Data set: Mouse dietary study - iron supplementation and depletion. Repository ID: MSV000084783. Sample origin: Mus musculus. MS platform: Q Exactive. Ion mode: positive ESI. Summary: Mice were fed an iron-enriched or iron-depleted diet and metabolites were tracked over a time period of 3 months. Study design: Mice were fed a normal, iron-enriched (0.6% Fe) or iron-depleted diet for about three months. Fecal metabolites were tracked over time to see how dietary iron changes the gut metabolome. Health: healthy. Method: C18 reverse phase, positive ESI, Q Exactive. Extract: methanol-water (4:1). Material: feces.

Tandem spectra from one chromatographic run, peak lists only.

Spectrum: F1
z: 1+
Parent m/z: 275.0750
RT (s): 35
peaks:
84.082   314
112.076   373
115.037   3281
125.071   405
139.037   259
159.028   7616
257.064   231
257.114   231
275.074   9999
//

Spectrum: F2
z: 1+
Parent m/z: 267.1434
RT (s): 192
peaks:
83.022   3315
84.082   274
85.040   317
206.131   303
207.111   7826
249.162   306
267.144   9999
//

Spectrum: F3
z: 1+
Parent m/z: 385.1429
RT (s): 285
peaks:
124.076   1283
180.102   9999
303.170   3115
//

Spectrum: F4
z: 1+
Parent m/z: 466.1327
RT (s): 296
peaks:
200.060   331
236.060   2154
254.070   3257
272.081   333
343.133   3344
361.144   9999
379.154   2978
443.118   414
//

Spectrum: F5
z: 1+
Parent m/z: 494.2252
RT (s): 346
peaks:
77.874   197
146.058   221
191.056   243
202.084   6069
208.985   187
220.138   200
313.152   485
325.154   849
369.142   1076
494.226   9999
//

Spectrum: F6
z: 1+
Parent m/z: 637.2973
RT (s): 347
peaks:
91.922   447
210.051   642
211.057   435
212.066   2761
224.066   6884
287.086   409
329.123   1516
343.139   1461
344.146   1892
345.118   692
345.155   6205
347.134   635
387.130   734
388.136   2558
389.146   3689
468.224   4243
512.145   699
512.214   9999
513.218   681
514.231   1953
593.310   697
637.299   9579
//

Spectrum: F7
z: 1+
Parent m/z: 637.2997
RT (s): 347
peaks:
212.066   2160
224.066   6865
329.123   1582
343.139   1371
344.147   1300
345.155   5620
347.133   731
376.139   600
387.129   822
388.137   2783
389.145   3811
468.224   3896
470.240   930
512.214   8251
513.219   1258
514.228   1568
593.300   457
637.298   9999
//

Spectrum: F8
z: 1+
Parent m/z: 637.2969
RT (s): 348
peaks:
180.102   653
212.066   2885
224.066   7172
308.899   622
329.123   1874
343.139   1274
344.148   1982
345.156   6518
347.132   565
387.132   934
388.136   3872
389.146   3120
468.224   4211
470.235   1099
503.163   663
512.214   9999
513.217   742
514.230   2534
529.772   695
604.587   576
634.219   632
637.299   9462
//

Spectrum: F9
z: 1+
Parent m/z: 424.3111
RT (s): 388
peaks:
85.066   1152
90.977   886
157.102   471
159.117   449
168.138   1189
173.134   431
185.133   316
196.133   2235
211.149   325
220.935   732
235.149   368
245.154   370
253.159   345
271.168   776
288.923   419
317.227   441
335.236   1086
353.247   8012
370.247   445
371.258   9999
388.255   532
389.268   1167
//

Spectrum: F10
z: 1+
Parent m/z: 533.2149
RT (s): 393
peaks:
142.939   9999
413.267   1217
533.217   2095
//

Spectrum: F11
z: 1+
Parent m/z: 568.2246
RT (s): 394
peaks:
393.210   2646
411.221   5947
429.232   3977
447.242   3608
465.254   360
491.178   737
509.190   1670
527.199   9999
545.210   1963
//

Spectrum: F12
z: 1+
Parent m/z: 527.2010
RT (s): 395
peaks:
76.001   431
81.076   338
91.923   624
111.968   339
221.146   455
232.068   394
331.082   2264
370.105   460
393.210   4392
411.221   9999
421.752   476
429.232   6435
436.922   421
447.242   4865
465.252   626
491.177   1006
509.188   2204
527.199   8793
//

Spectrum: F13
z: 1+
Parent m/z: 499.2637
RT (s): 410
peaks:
90.977   3942
417.239   323
431.277   3984
453.259   9999
//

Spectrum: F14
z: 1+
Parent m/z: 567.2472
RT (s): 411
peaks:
90.977   1380
91.920   500
95.086   455
281.944   434
353.248   461
384.298   613
425.301   648
431.278   845
451.285   437
453.259   9999
467.847   407
469.289   1122
487.302   1920
521.247   7216
549.292   509
//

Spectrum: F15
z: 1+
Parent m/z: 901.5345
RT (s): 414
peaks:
91.924   354
387.219   393
393.211   444
411.221   2372
429.232   4243
447.242   9521
465.253   9999
483.261   495
488.268   358
855.531   4931
873.540   863
//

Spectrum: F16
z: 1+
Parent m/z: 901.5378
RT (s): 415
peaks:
95.060   352
393.211   316
411.221   1496
429.232   3320
447.242   8368
465.253   9999
483.264   321
488.267   493
511.257   459
855.530   4301
873.534   587
//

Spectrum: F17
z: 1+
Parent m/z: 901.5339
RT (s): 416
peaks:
176.795   349
280.883   369
341.708   363
393.215   462
394.218   421
411.221   1384
429.232   2959
445.031   388
447.243   7973
465.253   9999
470.265   381
499.711   437
855.532   4074
//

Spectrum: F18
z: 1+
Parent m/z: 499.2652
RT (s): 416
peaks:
90.977   3693
431.277   4013
453.259   9999
//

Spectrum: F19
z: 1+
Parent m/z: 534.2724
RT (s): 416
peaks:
326.211   563
344.222   2259
362.233   9999
411.221   845
429.232   1575
447.242   4157
465.253   4990
511.258   442
//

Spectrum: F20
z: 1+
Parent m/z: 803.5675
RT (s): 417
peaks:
159.117   588
171.117   405
199.148   319
213.128   543
213.164   471
231.138   381
281.227   590
305.227   394
323.237   1106
341.248   9999
355.263   887
359.258   2656
373.273   441
//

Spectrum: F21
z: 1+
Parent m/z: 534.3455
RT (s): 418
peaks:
140.068   760
326.211   428
344.223   2374
362.233   9999
411.221   635
429.231   1593
447.242   4592
465.253   7245
483.264   472
493.248   375
534.343   2788
//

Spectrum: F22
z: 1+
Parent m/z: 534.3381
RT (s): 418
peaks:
140.068   1058
326.211   424
344.222   2030
362.233   8861
383.331   389
411.219   679
429.232   1844
447.242   5141
465.253   9999
483.261   366
488.269   460
493.245   419
534.345   2917
//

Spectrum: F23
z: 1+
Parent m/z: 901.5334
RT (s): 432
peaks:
91.925   398
95.059   432
330.091   316
411.220   997
429.231   3025
431.275   388
447.242   7123
465.186   400
465.253   9999
483.261   811
488.264   322
493.248   847
511.255   1051
855.530   9506
//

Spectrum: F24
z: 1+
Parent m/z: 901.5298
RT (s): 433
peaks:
95.055   370
95.060   420
179.118   352
411.221   1313
429.230   2600
435.237   393
447.242   7983
465.252   9999
465.309   315
483.263   1014
493.242   687
855.382   640
855.529   8280
//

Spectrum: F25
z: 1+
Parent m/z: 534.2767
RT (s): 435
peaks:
393.211   306
411.221   813
429.232   1965
447.242   4973
465.253   9999
483.263   1290
488.266   428
493.248   1153
511.258   1133
//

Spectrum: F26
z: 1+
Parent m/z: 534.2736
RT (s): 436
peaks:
411.222   825
429.231   2207
447.242   4868
465.253   9999
483.266   1046
488.272   375
493.249   1155
511.258   1262
//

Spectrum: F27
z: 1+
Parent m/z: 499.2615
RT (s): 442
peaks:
90.977   2467
158.965   309
226.952   324
356.266   440
431.277   2124
453.259   9999
//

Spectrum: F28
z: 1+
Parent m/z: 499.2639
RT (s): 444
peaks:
90.977   2558
158.965   513
226.952   528
431.278   1966
453.194   327
453.259   9999
//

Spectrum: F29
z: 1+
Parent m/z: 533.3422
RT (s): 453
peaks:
99.987   160
114.935   193
132.120   185
138.857   209
208.908   182
382.315   183
383.249   231
446.225   207
464.243   1012
482.250   751
515.335   1700
533.343   9999
//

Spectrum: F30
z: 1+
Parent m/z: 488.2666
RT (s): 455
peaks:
393.211   509
411.220   1492
429.231   1564
447.242   7123
465.253   9999
483.264   503
488.264   599
//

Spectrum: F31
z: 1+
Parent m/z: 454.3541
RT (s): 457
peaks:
91.921   1912
91.926   1519
125.060   1362
197.819   1313
334.931   1280
355.263   2052
413.266   5807
436.249   3925
454.352   9999
//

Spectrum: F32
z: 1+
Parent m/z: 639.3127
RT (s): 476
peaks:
210.051   469
211.058   691
212.066   2849
224.066   9999
313.152   1990
315.169   1124
335.134   8612
337.149   2910
347.134   2998
619.306   704
639.313   3698
//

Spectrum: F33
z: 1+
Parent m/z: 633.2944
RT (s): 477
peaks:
206.050   464
222.044   560
224.060   1313
236.059   410
240.054   534
254.070   442
329.117   2232
331.133   963
347.128   9999
349.144   6518
359.128   1017
365.138   2339
367.154   1337
377.138   748
383.126   485
385.140   668
454.201   1440
492.704   356
508.213   3589
510.227   641
625.047   348
633.297   5375
//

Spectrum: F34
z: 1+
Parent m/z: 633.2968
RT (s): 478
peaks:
224.060   1703
240.054   564
242.070   713
254.070   818
329.117   2602
331.134   1080
341.117   484
347.128   9999
349.144   7314
359.127   1246
365.138   2073
367.154   2043
370.145   530
377.141   513
383.130   682
385.145   488
401.140   446
454.199   1405
489.875   386
508.211   2854
510.227   1276
633.295   6127
//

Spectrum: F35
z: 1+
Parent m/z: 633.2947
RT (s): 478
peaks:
224.060   1590
240.055   521
242.071   512
254.073   415
329.115   1980
331.133   587
347.128   9999
349.143   6298
359.129   1225
365.139   1799
367.154   1450
385.141   648
420.158   468
432.307   424
454.201   1308
483.138   381
508.210   2331
510.225   1012
554.550   488
633.296   5395
//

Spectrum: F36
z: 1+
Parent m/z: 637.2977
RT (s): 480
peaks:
210.050   534
211.058   710
212.066   1341
224.066   6391
313.152   2481
335.134   9999
345.155   351
347.134   1863
387.130   557
512.217   349
617.292   309
637.297   3093
//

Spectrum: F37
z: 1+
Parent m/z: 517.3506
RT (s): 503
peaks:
166.858   174
234.958   145
315.194   211
430.236   363
447.246   224
448.246   1250
458.971   154
466.257   908
499.341   1120
517.350   9999
//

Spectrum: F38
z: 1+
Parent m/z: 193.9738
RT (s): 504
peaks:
111.969   1770
130.018   4275
135.044   9999
152.949   2665
170.958   3126
170.973   1500
//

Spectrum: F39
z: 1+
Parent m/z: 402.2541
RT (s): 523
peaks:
81.071   507
148.028   1169
274.229   571
283.833   584
295.194   3210
295.224   610
313.205   9999
326.234   798
331.216   2242
402.255   6659
//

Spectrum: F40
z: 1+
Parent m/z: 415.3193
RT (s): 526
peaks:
81.070   904
93.070   566
95.086   1478
107.086   967
109.102   1070
119.086   9999
121.102   912
135.117   928
145.101   555
147.117   1125
149.133   1012
161.133   1433
175.148   1009
189.164   967
201.164   840
203.180   848
215.180   1443
243.210   553
257.226   765
305.212   571
333.241   638
415.318   5424
//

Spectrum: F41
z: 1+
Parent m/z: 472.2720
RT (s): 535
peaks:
395.224   593
413.237   5170
431.247   7192
449.258   9999
467.268   1477
472.275   433
//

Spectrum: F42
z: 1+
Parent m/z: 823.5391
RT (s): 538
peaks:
91.919   306
91.924   735
395.227   610
413.237   5253
431.248   8456
449.258   9999
449.323   303
467.266   1692
472.277   363
823.540   6401
//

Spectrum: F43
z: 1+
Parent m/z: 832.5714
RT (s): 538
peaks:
155.011   400
268.264   693
299.258   9999
379.225   584
422.267   2710
440.277   3542
//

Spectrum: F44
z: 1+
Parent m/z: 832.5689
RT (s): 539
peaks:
155.011   423
268.265   545
299.258   9999
379.226   732
422.267   2636
440.278   3432
//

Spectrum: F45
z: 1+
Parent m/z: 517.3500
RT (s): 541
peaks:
90.050   248
201.053   320
266.051   271
435.181   1949
444.239   277
453.196   394
499.342   1172
517.350   9999
//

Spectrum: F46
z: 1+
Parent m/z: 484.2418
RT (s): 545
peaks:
124.938   829
167.980   2800
185.991   329
234.997   320
423.189   9999
438.267   839
441.199   334
484.242   3635
//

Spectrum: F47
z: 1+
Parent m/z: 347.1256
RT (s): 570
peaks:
80.949   568
84.979   378
91.922   670
95.086   526
101.073   347
129.070   380
299.201   985
311.314   951
311.363   461
329.325   972
347.126   9999
//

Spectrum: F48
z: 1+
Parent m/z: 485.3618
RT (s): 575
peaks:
81.071   327
83.086   334
85.102   440
95.086   694
98.985   562
109.102   323
155.011   1069
313.274   9350
449.265   483
485.361   9999
//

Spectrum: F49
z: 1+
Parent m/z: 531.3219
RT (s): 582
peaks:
83.086   79
91.922   99
207.074   162
215.047   188
259.072   197
430.275   974
455.270   1092
487.298   1067
531.322   9999
//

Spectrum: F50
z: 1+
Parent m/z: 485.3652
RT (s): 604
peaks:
187.037   1083
321.277   1413
467.353   58
485.365   9999
//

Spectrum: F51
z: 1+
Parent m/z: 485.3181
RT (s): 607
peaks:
187.037   7738
321.277   9999
485.324   8412
//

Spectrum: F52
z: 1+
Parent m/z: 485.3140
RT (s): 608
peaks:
187.037   8085
321.277   9999
485.318   6972
//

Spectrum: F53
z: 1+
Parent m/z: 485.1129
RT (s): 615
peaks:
187.037   300
307.261   110
321.277   444
335.195   54
399.287   58
427.318   220
467.310   52
485.113   9999
//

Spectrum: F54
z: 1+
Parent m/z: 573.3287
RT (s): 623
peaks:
95.086   413
120.966   6357
158.025   442
164.008   9481
205.059   303
242.047   390
301.081   1100
529.307   525
532.349   521
555.488   406
573.330   9999
//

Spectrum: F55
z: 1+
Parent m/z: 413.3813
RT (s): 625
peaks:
149.096   9149
151.076   614
165.091   554
174.104   377
175.112   1260
189.128   9999
203.143   792
205.123   454
413.378   659
//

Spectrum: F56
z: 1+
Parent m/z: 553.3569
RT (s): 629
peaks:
104.107   332
184.074   575
349.212   1386
485.361   9999
//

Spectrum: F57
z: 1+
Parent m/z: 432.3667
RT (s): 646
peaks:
150.068   1544
151.076   5537
152.083   598
164.083   1544
165.091   2844
166.095   323
191.107   2066
205.122   525
400.297   466
414.350   9999
//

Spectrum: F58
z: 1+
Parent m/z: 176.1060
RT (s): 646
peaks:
82.053   767
93.045   438
94.053   1521
95.061   379
108.069   453
134.071   4555
135.079   9999
153.090   366
176.106   4060
//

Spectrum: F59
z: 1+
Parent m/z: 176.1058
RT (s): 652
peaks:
82.053   770
93.045   421
94.053   1399
95.061   395
108.069   466
134.071   4384
135.079   9999
153.090   399
176.106   4177
//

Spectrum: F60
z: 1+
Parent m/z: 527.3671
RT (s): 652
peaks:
81.045   451
81.071   297
95.086   302
149.096   350
165.091   1338
203.067   693
204.071   316
428.364   1069
468.353   1111
485.364   798
486.364   8305
509.411   1756
527.370   9999
//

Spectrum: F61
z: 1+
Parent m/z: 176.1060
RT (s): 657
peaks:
82.053   828
93.045   422
94.053   1527
95.061   411
108.069   483
134.071   4655
135.079   9999
153.090   399
176.106   4062
//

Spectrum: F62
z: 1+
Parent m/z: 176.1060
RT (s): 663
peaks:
82.053   742
93.045   406
94.053   1493
95.061   413
108.069   467
134.071   4548
135.079   9999
153.090   364
176.106   4023
//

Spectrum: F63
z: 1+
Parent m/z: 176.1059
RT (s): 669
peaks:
82.053   673
93.045   391
94.053   1367
95.061   386
108.069   441
134.071   4257
135.079   9999
153.090   395
176.106   4211
//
